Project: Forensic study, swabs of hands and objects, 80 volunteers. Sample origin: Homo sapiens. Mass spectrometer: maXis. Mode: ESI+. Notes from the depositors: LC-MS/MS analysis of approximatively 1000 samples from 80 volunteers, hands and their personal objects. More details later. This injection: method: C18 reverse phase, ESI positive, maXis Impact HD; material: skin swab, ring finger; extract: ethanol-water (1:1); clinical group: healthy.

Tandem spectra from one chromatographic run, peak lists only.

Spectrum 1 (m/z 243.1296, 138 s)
86.098: 368; 93.035: 381; 93.068: 480; 95.083: 552; 113.057: 342; 133.112: 414; 135.073: 342; 143.991: 335; 149.102: 421; 160.044: 355; 162.004: 375; 165.092: 335; 182.080: 335; 196.103: 368; 196.936: 414; 197.129: 999; 198.145: 598; 212.057: 355; 221.067: 394; 223.200: 361; 225.116: 381; 229.041: 388

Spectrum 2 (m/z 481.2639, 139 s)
81.036: 235; 124.050: 212; 137.054: 223; 138.063: 223; 143.097: 223; 183.068: 419; 185.080: 458; 193.078: 235; 194.061: 396; 195.086: 251; 197.070: 223; 203.062: 235; 220.078: 333; 225.117: 411; 263.092: 231; 267.146: 212; 299.183: 247; 321.708: 215; 325.004: 302; 378.758: 243; 438.043: 243; 481.260: 999

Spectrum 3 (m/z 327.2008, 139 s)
88.938: 324; 89.062: 456; 100.000: 280; 114.032: 318; 124.081: 318; 133.085: 999; 137.061: 280; 139.107: 324; 158.994: 302; 161.134: 428; 177.112: 439; 195.097: 291; 238.735: 324; 253.152: 302; 280.075: 445; 283.117: 285; 283.157: 412; 299.059: 406; 304.082: 296; 325.153: 511; 325.267: 483; 327.199: 884

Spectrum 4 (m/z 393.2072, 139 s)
113.129: 72; 118.094: 77; 122.083: 88; 139.034: 72; 149.017: 75; 159.087: 78; 166.080: 82; 185.069: 91; 192.145: 85; 195.077: 77; 217.763: 100; 251.110: 85; 259.101: 97; 263.733: 77; 267.133: 92; 272.141: 88; 328.161: 82; 330.300: 78; 373.016: 110; 384.135: 91; 391.279: 82; 393.212: 999

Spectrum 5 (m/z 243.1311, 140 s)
84.044: 282; 86.099: 245; 87.053: 223; 102.056: 282; 103.981: 253; 124.990: 249; 126.084: 236; 132.100: 489; 139.105: 236; 144.112: 232; 145.095: 257; 149.029: 274; 169.124: 228; 183.044: 354; 185.077: 249; 187.092: 240; 197.132: 527; 198.128: 232; 206.141: 270; 217.062: 228; 220.054: 236; 243.132: 999

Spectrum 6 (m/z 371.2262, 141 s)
87.040: 825; 89.062: 953; 90.066: 669; 111.111: 559; 129.057: 578; 133.081: 605; 147.125: 733; 170.079: 541; 177.110: 935; 179.003: 550; 188.130: 605; 194.772: 596; 195.119: 522; 221.142: 578; 239.150: 559; 240.061: 697; 261.066: 522; 283.127: 541; 327.199: 586; 353.229: 541; 355.238: 669; 371.231: 999

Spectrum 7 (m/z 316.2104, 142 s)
84.082: 198; 102.092: 349; 107.046: 176; 128.101: 170; 149.058: 461; 178.062: 173; 179.029: 184; 181.054: 181; 182.052: 184; 187.115: 187; 194.056: 346; 195.065: 173; 202.069: 211; 203.023: 206; 204.072: 258; 209.077: 381; 212.155: 184; 227.088: 250; 271.112: 173; 281.107: 233; 296.316: 176; 316.212: 999

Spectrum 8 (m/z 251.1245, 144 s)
118.094: 60; 121.040: 216; 131.913: 230; 149.022: 198; 157.085: 267; 162.067: 299; 163.030: 290; 165.051: 290; 171.035: 157; 191.067: 207; 193.092: 285; 197.107: 216; 199.006: 295; 210.921: 244; 226.964: 143; 230.056: 276; 234.102: 262; 235.207: 175; 251.124: 999

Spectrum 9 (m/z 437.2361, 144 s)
120.066: 791; 122.081: 736; 130.057: 749; 137.047: 846; 186.096: 736; 220.951: 874; 239.073: 791; 239.095: 874; 241.137: 958; 249.129: 860; 251.127: 666; 258.146: 860; 267.120: 971; 276.067: 805; 285.033: 805; 293.087: 819; 295.136: 652; 317.100: 791; 326.381: 846; 331.233: 999; 368.144: 680; 403.143: 680

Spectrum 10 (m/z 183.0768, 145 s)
95.050: 64; 98.967: 57; 107.081: 73; 123.844: 78; 126.041: 162; 131.970: 99; 136.984: 61; 139.047: 74; 139.076: 58; 143.059: 94; 153.062: 67; 156.062: 68; 159.968: 123; 160.056: 88; 160.970: 67; 161.062: 157; 165.102: 72; 170.074: 65; 173.063: 67; 180.084: 92; 181.040: 60; 183.075: 999

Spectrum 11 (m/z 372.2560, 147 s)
89.059: 999; 114.125: 325; 125.092: 395; 133.085: 668; 171.099: 337; 204.930: 435; 218.129: 302; 236.104: 331; 239.148: 308; 243.125: 447; 253.025: 302; 265.168: 313; 281.166: 343; 298.073: 308; 321.156: 354; 326.240: 418; 327.195: 801; 328.201: 697; 328.921: 412; 329.227: 343; 353.178: 325; 363.103: 325

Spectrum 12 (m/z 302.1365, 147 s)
113.847: 284; 129.099: 217; 146.061: 221; 153.104: 245; 157.082: 224; 165.128: 231; 181.059: 340; 185.066: 203; 195.055: 224; 199.073: 256; 203.073: 221; 209.108: 245; 211.079: 319; 223.075: 235; 224.067: 196; 226.083: 315; 250.080: 228; 259.112: 221; 267.146: 196; 292.091: 235; 300.166: 196; 302.137: 999

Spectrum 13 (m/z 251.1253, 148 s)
86.962: 188; 101.061: 169; 115.038: 222; 121.042: 291; 145.102: 276; 155.096: 225; 164.840: 163; 186.139: 172; 188.004: 204; 193.116: 219; 199.071: 166; 201.019: 169; 205.121: 250; 208.135: 204; 217.054: 194; 217.109: 166; 219.106: 166; 228.094: 238; 229.986: 169; 232.153: 200; 242.110: 219; 251.127: 999

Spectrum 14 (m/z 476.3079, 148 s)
111.077: 490; 114.093: 500; 133.053: 606; 133.089: 526; 173.084: 464; 175.093: 508; 177.114: 535; 221.126: 606; 247.121: 553; 248.136: 651; 251.129: 999; 251.167: 562; 278.046: 446; 281.164: 580; 286.159: 553; 305.147: 473; 319.089: 526; 326.148: 526; 339.149: 490; 371.148: 482; 415.264: 651; 459.273: 812

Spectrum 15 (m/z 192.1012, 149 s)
99.046: 144; 116.963: 112; 128.045: 44; 131.049: 138; 133.069: 160; 135.115: 98; 139.980: 230; 147.021: 146; 147.087: 130; 149.967: 140; 165.021: 134; 167.970: 116; 167.991: 84; 168.915: 110; 172.061: 48; 174.116: 104; 174.999: 28; 175.065: 102; 179.096: 130; 192.099: 999

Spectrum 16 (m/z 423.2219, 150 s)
161.056: 202; 183.090: 263; 192.093: 314; 210.090: 245; 231.143: 202; 235.085: 202; 242.073: 258; 249.120: 224; 307.088: 319; 313.197: 202; 317.100: 211; 326.011: 280; 328.143: 323; 331.208: 215; 335.079: 306; 339.233: 512; 343.081: 276; 364.120: 258; 382.206: 207; 393.232: 233; 407.326: 202; 423.222: 999

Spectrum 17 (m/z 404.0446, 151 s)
106.025: 86; 120.079: 41; 122.049: 47; 123.055: 322; 123.116: 72; 149.070: 54; 150.050: 45; 154.935: 57; 161.070: 192; 162.058: 45; 162.077: 52; 177.063: 269; 177.099: 42; 182.931: 58; 248.949: 44; 255.126: 59; 287.960: 45; 304.977: 999; 305.982: 181; 385.215: 41; 402.233: 59; 404.046: 715

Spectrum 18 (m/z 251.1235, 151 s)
85.030: 135; 98.977: 130; 109.065: 164; 110.889: 122; 111.077: 137; 121.085: 145; 124.990: 130; 159.064: 180; 162.009: 127; 192.239: 130; 193.075: 132; 201.013: 122; 204.103: 137; 205.087: 143; 207.058: 137; 209.020: 153; 211.010: 219; 220.069: 140; 229.069: 127; 234.065: 151; 241.023: 164; 251.125: 999

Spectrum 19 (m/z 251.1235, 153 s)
84.043: 314; 91.890: 278; 95.088: 218; 111.081: 226; 129.054: 262; 173.095: 238; 175.104: 193; 176.155: 218; 181.075: 214; 182.045: 274; 182.995: 306; 185.075: 310; 201.010: 254; 206.118: 214; 215.119: 262; 218.021: 230; 221.055: 210; 221.963: 189; 222.076: 278; 232.065: 254; 237.030: 197; 251.122: 999

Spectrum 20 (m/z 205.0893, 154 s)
75.042: 189; 123.085: 179; 134.020: 192; 135.950: 213; 141.092: 209; 146.037: 179; 148.064: 281; 149.111: 230; 152.058: 185; 158.977: 192; 160.096: 258; 161.064: 549; 164.001: 216; 168.987: 206; 170.082: 203; 174.072: 216; 183.076: 519; 187.095: 285; 187.112: 185; 189.042: 189; 193.063: 258; 205.091: 999

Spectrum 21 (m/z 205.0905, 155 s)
100.991: 64; 123.079: 60; 134.064: 48; 137.012: 50; 139.049: 65; 139.070: 57; 141.090: 50; 145.013: 48; 145.932: 44; 151.077: 86; 159.094: 51; 161.065: 151; 162.062: 48; 181.043: 53; 183.076: 309; 185.005: 58; 185.078: 65; 187.098: 162; 188.091: 47; 189.046: 92; 201.163: 81; 205.089: 999

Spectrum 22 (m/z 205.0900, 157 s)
76.061: 121; 97.062: 112; 105.036: 114; 141.090: 80; 142.967: 83; 144.005: 106; 144.079: 112; 149.097: 92; 161.054: 96; 162.016: 78; 163.940: 76; 167.011: 122; 167.042: 69; 169.083: 119; 183.076: 114; 184.013: 82; 184.065: 115; 186.123: 87; 187.095: 99; 189.096: 92; 195.058: 80; 205.090: 999

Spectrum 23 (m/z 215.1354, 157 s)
76.035: 184; 87.060: 242; 97.048: 194; 111.077: 205; 126.848: 252; 129.061: 222; 137.096: 222; 154.120: 999; 155.128: 341; 159.098: 184; 170.996: 239; 172.131: 791; 173.131: 191; 181.089: 188; 181.131: 269; 182.114: 228; 193.061: 198; 194.068: 205; 196.103: 188; 197.103: 235; 203.065: 273; 215.132: 361

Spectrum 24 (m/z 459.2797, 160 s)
89.059: 832; 133.084: 999; 163.121: 294; 177.110: 360; 185.140: 289; 189.100: 299; 191.042: 294; 203.071: 294; 206.984: 320; 210.116: 330; 233.084: 355; 235.137: 299; 239.141: 284; 269.076: 304; 327.207: 314; 353.199: 304; 353.227: 284; 364.112: 289; 403.252: 289; 445.258: 492; 457.194: 492; 459.286: 842

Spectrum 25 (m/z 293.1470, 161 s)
111.077: 150; 124.041: 135; 139.050: 244; 145.075: 189; 153.089: 171; 155.058: 135; 173.092: 140; 179.061: 148; 186.994: 164; 189.000: 200; 189.101: 148; 196.011: 140; 201.103: 145; 202.112: 140; 203.062: 143; 205.103: 135; 210.171: 161; 253.111: 164; 277.107: 156; 287.057: 164; 291.153: 176; 293.148: 999

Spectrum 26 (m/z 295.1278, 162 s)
95.067: 140; 95.086: 149; 109.110: 170; 111.085: 163; 115.076: 159; 133.052: 149; 151.064: 154; 159.062: 178; 159.084: 154; 162.062: 151; 166.088: 144; 183.087: 149; 209.017: 168; 215.075: 140; 224.815: 154; 228.127: 166; 237.087: 154; 239.082: 159; 277.127: 353; 285.134: 144; 293.149: 355; 295.125: 999

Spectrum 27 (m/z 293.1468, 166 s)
112.072: 122; 120.077: 116; 123.050: 206; 123.112: 147; 135.916: 122; 163.050: 131; 171.857: 137; 185.094: 110; 189.055: 120; 193.122: 183; 205.072: 128; 206.147: 124; 208.818: 131; 231.154: 131; 243.092: 114; 273.204: 161; 276.139: 116; 277.114: 226; 277.158: 112; 283.070: 124; 283.153: 149; 293.148: 999

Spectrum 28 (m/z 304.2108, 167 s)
99.040: 215; 107.085: 215; 121.100: 263; 146.047: 274; 166.061: 285; 171.027: 226; 179.080: 274; 215.078: 266; 215.127: 596; 216.081: 226; 217.082: 289; 217.129: 226; 218.088: 274; 225.113: 296; 232.119: 314; 256.194: 222; 259.072: 292; 259.178: 218; 263.161: 252; 269.131: 244; 278.088: 222; 304.209: 999

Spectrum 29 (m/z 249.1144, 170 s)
129.066: 55; 141.090: 56; 152.065: 51; 161.064: 109; 161.091: 52; 173.045: 46; 173.071: 55; 174.069: 64; 189.038: 120; 196.078: 63; 204.070: 62; 205.093: 66; 207.048: 90; 212.967: 54; 218.050: 61; 221.070: 46; 227.105: 131; 230.098: 54; 231.142: 46; 233.065: 111; 241.100: 63; 249.115: 999

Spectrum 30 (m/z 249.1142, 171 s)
93.072: 144; 96.890: 200; 98.977: 200; 119.034: 178; 128.065: 178; 129.014: 146; 129.065: 156; 131.051: 136; 149.102: 151; 157.060: 166; 167.114: 200; 174.077: 200; 187.078: 151; 189.042: 173; 190.998: 144; 203.068: 173; 204.057: 156; 204.080: 144; 218.077: 185; 233.082: 339; 235.091: 146; 249.112: 999

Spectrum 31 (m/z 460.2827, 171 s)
87.041: 194; 89.017: 122; 89.059: 801; 97.066: 122; 133.085: 999; 133.119: 133; 175.091: 197; 175.113: 133; 177.110: 461; 185.039: 127; 195.058: 131; 195.116: 131; 221.133: 139; 241.101: 230; 265.159: 203; 283.066: 131; 283.167: 131; 327.197: 218; 353.206: 192; 371.213: 201; 415.252: 302; 460.281: 260

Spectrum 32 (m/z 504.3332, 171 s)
89.072: 407; 133.057: 374; 133.085: 625; 134.093: 368; 152.085: 497; 177.064: 413; 177.110: 999; 180.068: 379; 181.039: 603; 185.004: 335; 230.043: 474; 269.093: 357; 283.187: 374; 333.120: 385; 342.882: 335; 353.098: 363; 369.144: 340; 411.146: 374; 415.320: 413; 419.170: 407; 466.559: 335; 483.149: 396

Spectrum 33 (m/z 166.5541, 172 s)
84.957: 376; 105.963: 304; 109.067: 384; 120.097: 384; 121.105: 507; 124.083: 449; 124.118: 507; 125.102: 449; 125.985: 456; 133.039: 311; 136.032: 463; 139.001: 304; 143.995: 355; 146.040: 999; 154.930: 369; 155.004: 152; 155.120: 130; 162.001: 290

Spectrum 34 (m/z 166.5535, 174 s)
81.043: 629; 84.956: 506; 105.034: 617; 120.976: 863; 124.048: 666; 125.081: 777; 125.988: 641; 134.036: 617; 143.996: 506; 145.040: 925; 155.055: 999; 159.971: 542

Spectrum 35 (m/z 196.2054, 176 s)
95.052: 80; 95.083: 75; 99.046: 53; 109.058: 73; 132.082: 58; 133.101: 85; 137.061: 53; 137.096: 52; 138.096: 53; 145.030: 51; 151.099: 54; 154.128: 85; 160.076: 77; 165.080: 63; 173.058: 78; 177.055: 77; 177.085: 52; 177.165: 48; 179.105: 128; 185.034: 102; 185.088: 82; 196.204: 999

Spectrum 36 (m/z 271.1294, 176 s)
102.064: 194; 105.072: 153; 117.066: 153; 134.995: 187; 145.104: 128; 163.114: 138; 175.078: 172; 177.110: 162; 193.128: 172; 197.098: 130; 198.079: 138; 202.126: 143; 205.098: 197; 207.053: 138; 212.034: 138; 218.099: 130; 227.102: 138; 227.126: 140; 233.067: 133; 249.113: 140; 254.112: 160; 271.127: 999

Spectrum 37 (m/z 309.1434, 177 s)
89.058: 57; 109.067: 83; 112.075: 67; 115.089: 61; 121.040: 127; 135.046: 55; 139.051: 157; 140.046: 61; 146.076: 57; 151.094: 55; 177.048: 57; 190.068: 57; 200.090: 66; 246.126: 64; 247.140: 63; 249.145: 56; 265.149: 59; 275.162: 59; 286.058: 62; 291.125: 119; 307.165: 62; 309.144: 999

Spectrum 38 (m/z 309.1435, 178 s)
89.062: 145; 129.054: 185; 159.069: 233; 167.006: 159; 181.046: 172; 192.030: 159; 199.116: 193; 201.124: 164; 208.098: 161; 236.077: 219; 244.125: 151; 247.141: 256; 263.155: 166; 277.056: 172; 279.161: 198; 283.087: 151; 285.134: 151; 287.061: 180; 287.095: 166; 289.860: 172; 293.212: 164; 309.148: 999

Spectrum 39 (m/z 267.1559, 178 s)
93.077: 200; 101.061: 200; 135.080: 229; 141.090: 211; 151.074: 204; 165.072: 263; 167.108: 374; 175.082: 289; 187.072: 459; 188.078: 207; 189.118: 259; 191.108: 207; 200.087: 215; 209.075: 207; 211.080: 222; 216.091: 229; 227.090: 237; 242.157: 289; 249.113: 729; 249.157: 274; 251.120: 451; 267.153: 999

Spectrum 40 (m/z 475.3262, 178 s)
88.124: 287; 99.040: 287; 103.075: 569; 129.068: 545; 168.051: 320; 177.113: 335; 218.021: 277; 225.144: 277; 236.101: 277; 247.179: 287; 260.155: 359; 275.083: 330; 279.133: 306; 319.125: 416; 350.135: 311; 360.035: 287; 449.146: 296; 449.226: 301; 451.226: 311; 463.888: 320; 473.222: 291; 475.325: 999

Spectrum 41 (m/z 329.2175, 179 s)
95.086: 236; 112.080: 246; 143.083: 232; 149.058: 394; 151.077: 355; 153.084: 260; 155.102: 236; 163.119: 260; 165.062: 239; 195.119: 246; 202.109: 257; 207.064: 260; 211.080: 324; 220.154: 239; 243.144: 250; 251.217: 253; 256.837: 253; 281.117: 250; 287.127: 324; 299.083: 250; 304.135: 250; 329.218: 999

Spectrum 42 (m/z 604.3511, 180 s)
111.045: 454; 122.085: 492; 133.089: 999; 227.809: 484; 249.098: 507; 257.070: 447; 265.168: 439; 274.006: 484; 293.131: 447; 307.151: 431; 327.150: 439; 345.123: 469; 361.042: 424; 406.267: 492; 413.160: 545; 421.138: 424; 437.245: 628; 453.119: 500; 495.107: 568; 557.114: 484; 591.370: 492; 601.210: 477

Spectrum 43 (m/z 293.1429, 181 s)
95.065: 101; 109.100: 94; 131.054: 114; 137.054: 100; 139.050: 175; 149.097: 87; 161.069: 106; 166.088: 94; 169.046: 123; 170.059: 104; 187.051: 92; 188.072: 91; 194.112: 90; 196.089: 106; 203.107: 95; 211.074: 95; 271.112: 88; 271.152: 87; 279.117: 87; 280.114: 95; 291.120: 90; 293.144: 999

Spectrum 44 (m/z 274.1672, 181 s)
86.058: 764; 96.046: 703; 102.064: 950; 112.018: 863; 116.032: 851; 124.083: 900; 129.056: 950; 133.085: 740; 137.079: 740; 143.101: 999; 155.097: 851; 163.068: 839; 173.078: 777; 175.072: 826; 193.094: 962; 213.187: 826; 215.017: 777; 219.079: 863; 234.104: 839; 243.179: 987; 252.157: 715; 263.081: 715

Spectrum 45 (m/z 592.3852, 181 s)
123.044: 551; 133.084: 999; 177.097: 503; 179.128: 543; 181.046: 503; 181.078: 511; 209.060: 527; 228.061: 503; 265.135: 495; 267.152: 511; 273.158: 582; 278.085: 551; 283.170: 503; 292.053: 503; 331.117: 488; 333.030: 535; 366.141: 566; 463.181: 841; 493.172: 480; 504.292: 527; 547.338: 865; 589.337: 519

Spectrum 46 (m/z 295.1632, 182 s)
81.989: 105; 89.060: 224; 91.078: 124; 130.872: 119; 133.087: 266; 139.049: 224; 141.090: 99; 169.046: 113; 175.114: 120; 181.050: 196; 191.218: 97; 195.081: 107; 198.059: 136; 207.096: 132; 208.136: 130; 215.134: 107; 219.076: 101; 251.105: 109; 258.174: 97; 259.152: 122; 277.141: 107; 295.163: 999

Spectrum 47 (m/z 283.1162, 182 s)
95.086: 293; 107.066: 251; 109.069: 247; 116.857: 251; 125.099: 332; 141.126: 272; 151.108: 255; 197.081: 302; 218.118: 276; 219.082: 276; 223.253: 285; 230.167: 247; 235.161: 268; 237.095: 272; 239.147: 306; 247.088: 264; 249.104: 268; 259.076: 268; 265.141: 353; 265.165: 259; 267.133: 268; 283.113: 999

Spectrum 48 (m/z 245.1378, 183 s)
93.068: 172; 97.102: 260; 115.079: 212; 125.093: 220; 125.957: 161; 143.106: 154; 163.068: 174; 164.047: 156; 169.145: 156; 171.099: 376; 172.131: 184; 176.118: 154; 185.104: 154; 189.109: 252; 190.110: 156; 195.030: 174; 212.057: 151; 227.125: 356; 227.836: 182; 228.128: 184; 236.091: 166; 245.141: 999

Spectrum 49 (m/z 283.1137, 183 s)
97.103: 219; 111.086: 229; 121.026: 192; 155.076: 188; 163.116: 232; 168.053: 205; 178.001: 198; 193.075: 205; 201.056: 229; 209.111: 209; 216.059: 235; 219.077: 195; 229.128: 205; 235.186: 192; 239.079: 188; 247.172: 454; 251.066: 229; 265.178: 212; 266.152: 202; 267.111: 225; 281.128: 286; 283.113: 999

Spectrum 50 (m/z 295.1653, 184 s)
89.060: 859; 121.037: 500; 123.051: 999; 124.077: 539; 125.093: 585; 133.087: 820; 139.074: 500; 153.090: 742; 155.034: 508; 164.123: 679; 168.110: 601; 177.111: 508; 218.118: 531; 221.139: 804; 227.134: 546; 228.178: 531; 244.113: 710; 253.152: 508; 275.143: 562; 278.168: 640; 286.071: 508; 295.169: 906

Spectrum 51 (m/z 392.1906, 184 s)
122.087: 339; 133.087: 999; 137.059: 366; 149.023: 399; 152.056: 360; 177.104: 852; 193.094: 388; 197.095: 371; 219.070: 360; 220.863: 355; 259.175: 339; 269.145: 344; 307.133: 355; 309.035: 453; 330.152: 393; 358.211: 355; 359.183: 366; 359.680: 415; 361.212: 393; 371.179: 349; 377.328: 442; 390.165: 355

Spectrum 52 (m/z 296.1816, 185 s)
80.053: 552; 89.059: 580; 95.087: 531; 124.085: 482; 155.098: 440; 164.104: 503; 168.097: 440; 197.098: 552; 199.123: 489; 201.087: 461; 214.088: 517; 215.049: 433; 217.153: 412; 229.739: 447; 235.076: 447; 236.159: 419; 239.088: 999; 239.242: 747; 245.064: 454; 269.155: 510; 279.149: 447; 281.197: 426

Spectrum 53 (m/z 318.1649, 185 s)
89.058: 811; 102.066: 766; 107.064: 755; 110.070: 744; 120.073: 788; 124.072: 811; 128.114: 710; 133.083: 678; 139.076: 777; 151.097: 755; 155.096: 999; 162.052: 666; 163.053: 700; 178.105: 755; 187.073: 955; 188.081: 700; 191.091: 844; 229.145: 933; 281.220: 833; 284.192: 755; 307.151: 755; 316.078: 710

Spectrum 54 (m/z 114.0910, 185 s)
96.994: 65; 114.090: 999

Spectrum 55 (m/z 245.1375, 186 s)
97.102: 171; 131.052: 78; 133.105: 72; 136.085: 74; 137.107: 71; 151.069: 87; 171.102: 168; 174.944: 73; 180.074: 88; 181.073: 73; 187.141: 77; 189.109: 196; 191.028: 93; 209.118: 72; 214.080: 79; 215.122: 79; 216.182: 74; 220.919: 72; 227.127: 165; 230.097: 81; 235.103: 75; 245.136: 999

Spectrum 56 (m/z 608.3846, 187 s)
97.062: 460; 113.024: 526; 160.986: 446; 177.107: 440; 227.054: 473; 229.074: 446; 267.161: 766; 268.145: 426; 291.130: 426; 295.136: 426; 303.099: 460; 309.139: 713; 347.106: 440; 367.204: 753; 376.055: 453; 380.137: 453; 412.191: 453; 558.692: 453; 587.168: 613; 589.014: 446; 605.347: 699; 608.378: 999

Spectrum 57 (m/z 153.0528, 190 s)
93.030: 183; 97.992: 208; 107.134: 175; 108.097: 107; 109.065: 405; 110.069: 240; 110.976: 286; 111.039: 150; 111.081: 247; 113.964: 183; 116.042: 258; 121.029: 684; 122.039: 158; 134.045: 168; 141.048: 301; 142.921: 226; 143.005: 229; 143.059: 215; 145.178: 186; 153.052: 999

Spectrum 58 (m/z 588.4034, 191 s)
89.058: 292; 110.069: 297; 167.034: 288; 167.067: 307; 231.907: 331; 289.141: 322; 299.076: 370; 305.153: 307; 307.150: 331; 329.159: 322; 346.994: 307; 405.102: 302; 424.432: 307; 429.245: 312; 474.211: 288; 514.300: 292; 525.213: 331; 529.687: 307; 568.341: 297; 578.838: 668; 586.325: 331; 588.404: 999

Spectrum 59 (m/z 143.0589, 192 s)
84.962: 672; 97.101: 362; 111.088: 316; 111.138: 92; 118.036: 316; 122.017: 281; 122.952: 356; 124.989: 138; 125.028: 138; 125.092: 999; 125.988: 281; 128.986: 258; 136.055: 333

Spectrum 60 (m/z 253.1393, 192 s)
82.063: 396; 99.040: 373; 119.081: 276; 123.080: 293; 123.119: 344; 130.068: 413; 147.089: 264; 154.079: 310; 167.101: 270; 171.115: 316; 175.106: 316; 195.099: 253; 209.132: 385; 211.101: 258; 217.115: 287; 219.238: 408; 223.030: 408; 225.045: 339; 234.196: 253; 235.197: 253; 237.119: 344; 253.139: 999

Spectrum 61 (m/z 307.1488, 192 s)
103.036: 202; 128.103: 234; 135.124: 274; 184.002: 227; 187.070: 206; 190.087: 216; 199.065: 220; 199.090: 198; 211.105: 224; 212.071: 231; 222.129: 263; 227.113: 252; 229.137: 202; 245.065: 408; 253.161: 216; 255.082: 242; 267.172: 231; 281.087: 371; 289.143: 350; 289.173: 220; 305.218: 216; 307.149: 999

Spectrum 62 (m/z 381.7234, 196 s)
89.061: 635; 90.066: 318; 102.060: 392; 133.084: 999; 144.086: 308; 166.091: 327; 177.115: 523; 179.072: 331; 188.099: 560; 214.155: 360; 217.096: 378; 221.140: 327; 231.109: 345; 239.162: 336; 250.090: 303; 254.143: 327; 292.203: 350; 293.135: 341; 308.081: 322; 363.100: 313; 373.212: 598; 380.171: 364

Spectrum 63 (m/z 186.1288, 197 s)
81.067: 215; 111.115: 235; 123.086: 215; 126.015: 262; 126.983: 223; 127.092: 200; 133.011: 188; 140.906: 274; 143.967: 290; 143.986: 215; 145.109: 227; 146.037: 180; 146.102: 180; 157.050: 212; 163.113: 999; 164.115: 219; 167.103: 450; 171.053: 329; 174.064: 298; 180.124: 251; 181.150: 184; 186.132: 388
